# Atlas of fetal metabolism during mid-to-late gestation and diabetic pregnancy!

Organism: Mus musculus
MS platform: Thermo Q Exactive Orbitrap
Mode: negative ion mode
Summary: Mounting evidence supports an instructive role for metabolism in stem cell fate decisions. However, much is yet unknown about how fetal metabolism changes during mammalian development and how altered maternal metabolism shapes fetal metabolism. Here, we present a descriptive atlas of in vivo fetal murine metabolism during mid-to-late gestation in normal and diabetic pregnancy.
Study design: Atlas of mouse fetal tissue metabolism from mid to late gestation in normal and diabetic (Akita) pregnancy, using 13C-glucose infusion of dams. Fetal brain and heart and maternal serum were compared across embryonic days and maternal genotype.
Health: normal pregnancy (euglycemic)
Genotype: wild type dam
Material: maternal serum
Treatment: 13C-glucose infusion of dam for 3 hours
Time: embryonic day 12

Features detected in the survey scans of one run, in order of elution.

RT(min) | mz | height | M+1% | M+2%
6.17 | 178.053 | 1.6e4 | - | -
6.17 | 251.066 | 1.6e4 | - | -
6.17 | 177.033 | 1.4e4 | - | -
6.22 | 120.065 | 2.3e5 | - | -
6.22 | 205.070 | 8.3e4 | - | -
6.22 | 346.160 | 4.0e4 | - | -
6.22 | 230.102 | 3.9e4 | - | -
6.22 | 244.118 | 3.4e4 | - | -
6.22 | 294.100 | 2.8e4 | - | -
6.22 | 217.081 | 2.4e4 | - | -
6.22 | 310.128 | 2.1e4 | - | -
6.22 | 184.968 | 2.0e4 | - | -
6.22 | 204.029 | 1.7e4 | - | -
6.22 | 169.086 | 1.5e4 | - | -
6.22 | 83.012 | 1.5e4 | - | -
6.22 | 166.060 | 1.5e4 | - | -
6.22 | 315.040 | 1.4e4 | - | -
6.22 | 204.086 | 1.4e4 | - | -
6.22 | 263.076 | 1.3e4 | - | -
6.22 | 118.902 | 1.2e4 | - | -
6.28 | 101.023 | 4.8e5 | 5 | -
6.28 | 164.037 | 2.1e5 | - | -
6.28 | 220.118 | 2.1e5 | 10 | -
6.28 | 158.117 | 1.4e5 | - | -
6.28 | 139.042 | 1.2e5 | - | -
6.28 | 99.044 | 1.0e5 | - | -
6.28 | 138.038 | 1.0e5 | - | -
6.28 | 132.029 | 9.6e4 | - | -
6.28 | 96.976 | 8.4e4 | - | -
6.28 | 141.015 | 8.0e4 | - | -
6.28 | 260.113 | 6.6e4 | - | -
6.28 | 327.158 | 4.8e4 | - | -
6.28 | 966.789 | 4.5e4 | - | -
6.28 | 182.929 | 3.6e4 | - | -
6.28 | 304.100 | 3.6e4 | - | -
6.28 | 290.067 | 2.6e4 | - | -
6.28 | 290.087 | 2.5e4 | - | -
6.28 | 160.096 | 2.3e4 | - | -
6.28 | 139.036 | 2.2e4 | - | -
6.28 | 235.092 | 2.1e4 | - | -
